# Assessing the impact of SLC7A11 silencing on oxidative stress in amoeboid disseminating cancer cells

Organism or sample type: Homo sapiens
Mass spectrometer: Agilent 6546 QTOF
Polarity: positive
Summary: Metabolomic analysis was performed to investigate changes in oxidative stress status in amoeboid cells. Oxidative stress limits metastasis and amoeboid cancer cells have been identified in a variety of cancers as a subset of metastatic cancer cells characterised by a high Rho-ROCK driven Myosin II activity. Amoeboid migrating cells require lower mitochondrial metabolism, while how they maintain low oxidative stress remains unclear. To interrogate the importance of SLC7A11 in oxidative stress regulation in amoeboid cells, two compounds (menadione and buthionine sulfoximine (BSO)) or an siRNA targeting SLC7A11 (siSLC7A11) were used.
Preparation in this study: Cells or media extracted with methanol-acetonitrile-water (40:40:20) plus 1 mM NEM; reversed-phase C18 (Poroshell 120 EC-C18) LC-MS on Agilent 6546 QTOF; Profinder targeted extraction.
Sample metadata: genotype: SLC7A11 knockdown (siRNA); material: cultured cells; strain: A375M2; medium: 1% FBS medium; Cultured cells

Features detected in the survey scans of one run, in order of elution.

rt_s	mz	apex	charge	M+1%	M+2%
714	1124.851	1.1e4	1	96	-
714	1066.605	1.1e4	-	-	-
714	1202.271	1.0e4	-	-	-
714	1203.550	1.0e4	-	-	-
714	1295.590	1.0e4	-	-	-
714	1126.318	1.0e4	-	-	-
714	1051.562	1.0e4	2	96	-
714	1054.677	9.8e3	-	-	-
714	1293.978	9.7e3	-	-	-
714	1296.135	9.7e3	-	-	-
714	1137.513	9.6e3	-	-	-
714	992.341	9.2e3	-	-	-
714	1136.306	9.2e3	-	-	-
714	1133.316	9.1e3	3	107	-
714	1134.783	9.0e3	-	-	-
714	1120.794	8.7e3	-	-	-
714	1063.913	8.7e3	-	-	-
714	1064.227	8.5e3	1	102	-
714	992.516	8.4e3	-	-	-
714	1124.986	8.3e3	-	-	-
714	1215.688	8.2e3	-	-	-
714	1124.796	8.0e3	-	-	-
714	1137.652	8.0e3	-	-	-
714	1136.383	7.8e3	-	-	-
714	1062.805	7.7e3	-	-	-
714	1217.613	7.7e3	-	-	-
714	991.402	7.7e3	-	-	-
714	1215.766	7.3e3	-	-	-
714	298.867	7.2e3	-	-	-
714	992.274	7.1e3	-	-	-
714	1061.303	6.9e3	-	-	-
715	1050.424	2.1e4	-	-	-
715	1051.740	1.8e4	-	-	-
715	1123.329	1.6e4	-	-	-
715	988.754	1.5e4	1	66	-
715	1201.563	1.4e4	2	117	-
715	1054.417	1.4e4	-	-	-
715	1122.000	1.3e4	-	-	-
715	988.690	1.3e4	1	68	-
715	988.578	1.3e4	-	-	-
715	1292.366	1.3e4	-	-	-
715	1216.050	1.0e4	-	-	-
715	991.227	9.9e3	-	-	-
715	1053.296	9.7e3	-	-	-
715	1124.387	9.6e3	3	144	-
715	1050.737	9.6e3	-	-	-
715	1294.148	9.4e3	-	-	-
715	1136.456	9.3e3	-	-	-
715	1054.482	8.7e3	-	-	-
715	1134.648	8.7e3	-	-	-
715	1400.063	8.6e3	-	-	-
715	1053.189	8.6e3	-	-	-
715	1050.796	8.3e3	-	-	-
715	1133.387	8.3e3	-	-	-
715	1052.183	8.0e3	-	-	-
716	1200.629	1.5e4	1	52	-
716	1121.871	1.2e4	-	-	-
716	1062.668	9.7e3	-	-	-
716	345.184	7.1e3	-	-	-
717	244.154	1.9e4	-	-	-
717	1137.573	9.1e3	-	-	-
717	1120.407	8.3e3	-	-	-
717	1131.647	7.6e3	-	-	-
718	196.915	6.7e3	-	-	-
719	1121.663	6.7e3	-	-	-
720	279.117	8.8e3	-	-	-
720	443.185	6.2e3	-	-	-
721	566.840	5.9e3	-	-	-
721	588.819	5.9e3	-	-	-
722	372.148	2.0e4	-	-	-
722	103.053	1.4e4	-	-	-
722	335.094	1.3e4	-	-	-
722	130.063	1.1e4	-	-	-
722	214.925	7.5e3	-	-	-
727	954.973	7.5e3	-	-	-
728	881.655	7.7e3	-	-	-
730	331.205	1.9e4	-	-	-
732	328.328	2.3e4	-	-	-
732	1012.658	8.5e3	-	-	-
732	1014.482	6.8e3	-	-	-
732	868.205	6.7e3	-	-	-
733	1012.573	9.1e3	-	-	-
734	1012.900	7.5e3	-	-	-
734	1012.642	6.8e3	-	-	-
734	869.631	6.2e3	-	-	-
735	992.901	9.4e3	-	-	-
735	934.616	8.3e3	-	-	-
735	999.806	7.9e3	-	-	-
735	934.900	7.5e3	-	-	-
735	180.928	7.4e3	-	-	-
735	1073.532	7.1e3	-	-	-
735	868.061	7.0e3	-	-	-
735	1104.532	6.6e3	-	-	-
735	934.990	6.4e3	-	-	-
736	916.603	1.4e4	-	-	-
736	851.137	1.1e4	-	-	-
736	850.990	9.7e3	-	-	-
736	994.478	8.2e3	-	-	-
736	868.137	7.9e3	-	-	-
736	1012.728	7.5e3	-	-	-
736	994.735	7.4e3	-	-	-
736	1014.397	6.5e3	-	-	-
736	982.154	6.1e3	-	-	-
737	916.526	1.3e4	-	-	-
737	992.736	1.3e4	-	-	-
737	992.656	1.3e4	-	-	-
737	916.452	1.2e4	-	-	-
737	916.296	1.1e4	-	-	-
737	934.680	9.6e3	-	-	-
737	916.222	8.7e3	-	-	-
737	1085.073	7.4e3	-	-	-
737	934.749	7.3e3	-	-	-
737	1016.317	7.0e3	-	-	-
738	1082.890	1.1e4	-	-	-
738	916.369	1.1e4	-	-	-
738	992.566	1.1e4	-	-	-
738	992.986	1.1e4	-	-	-
738	916.680	9.1e3	-	-	-
738	921.995	9.0e3	-	-	-
738	852.703	8.9e3	-	-	-
738	1082.618	8.7e3	-	-	-
738	198.938	8.7e3	-	-	-
738	1083.073	8.2e3	-	-	-
738	1191.089	7.9e3	-	-	-
738	1014.566	5.9e3	-	-	-
739	377.214	2.0e4	-	-	-
739	992.482	8.1e3	3	175	-
739	906.757	6.1e3	-	-	-
740	992.401	8.7e3	-	-	-
743	929.940	2.6e4	-	-	-
743	460.285	2.6e4	-	-	-
743	1160.244	1.6e4	-	-	-
743	229.138	1.5e4	-	-	-
743	1159.584	1.5e4	1	78	-
743	1485.168	1.4e4	-	-	-
743	1141.045	1.3e4	-	-	-
743	1138.914	1.2e4	1	85	-
743	1139.024	1.2e4	1	101	-
743	1280.278	1.2e4	2	160	-
743	1463.324	1.1e4	-	-	-
743	1039.726	1.1e4	-	-	-
743	1158.468	1.0e4	1	115	-
743	1156.131	9.8e3	-	-	-
743	1463.750	9.6e3	-	-	-
743	1162.580	9.1e3	-	-	-
743	1057.626	9.1e3	-	-	-
743	1164.467	9.1e3	-	-	-
743	1139.145	8.9e3	-	-	-
743	1164.686	8.8e3	-	-	-
744	1022.130	2.5e4	1	58	-
744	1277.426	2.3e4	-	-	-
744	1040.228	2.3e4	-	-	-
744	1280.409	2.2e4	2	88	-
744	852.199	2.0e4	-	-	-
744	1140.370	2.0e4	-	-	-
744	1140.914	1.9e4	-	-	-
744	1042.226	1.9e4	-	-	-
744	1157.802	1.9e4	-	-	-
744	931.937	1.9e4	1	44	-
744	1026.629	1.9e4	2	67	-
744	1042.325	1.8e4	-	-	-
744	931.391	1.8e4	-	-	-
744	1024.327	1.7e4	-	-	-
744	1302.528	1.7e4	-	-	-
744	1157.915	1.6e4	-	-	-
744	929.301	1.6e4	-	-	-
744	1460.769	1.6e4	-	-	-
744	1140.135	1.6e4	1	84	-
744	1042.126	1.6e4	-	-	-
744	1156.030	1.6e4	-	-	-
744	933.481	1.6e4	-	-	-
744	1159.687	1.6e4	1	76	-
744	1304.523	1.6e4	2	85	-
744	1140.474	1.5e4	3	128	-
744	930.122	1.5e4	-	-	-
744	947.473	1.5e4	-	-	-
744	1025.129	1.5e4	1	66	86
744	1282.779	1.5e4	2	87	-
744	945.663	1.5e4	-	-	-
744	1160.466	1.5e4	-	-	-
744	933.392	1.4e4	-	-	-
744	1160.020	1.4e4	3	105	-
744	933.662	1.4e4	-	-	-
744	1302.404	1.4e4	2	94	-
744	1043.823	1.4e4	2	118	-
744	1485.746	1.4e4	-	-	-
744	1025.231	1.4e4	1	88	83
744	1282.656	1.3e4	2	111	-
744	1044.224	1.3e4	2	85	-
744	1305.273	1.3e4	-	-	-
744	933.571	1.3e4	-	-	-
744	949.659	1.2e4	-	-	-
744	854.112	1.2e4	-	-	-
744	1463.460	1.1e4	-	-	-
744	1488.608	1.1e4	-	-	-
744	933.756	1.1e4	-	-	-
744	1046.117	1.1e4	2	91	-
744	1046.217	1.0e4	-	-	-
744	1303.029	1.0e4	-	-	-
744	1138.031	1.0e4	-	-	-
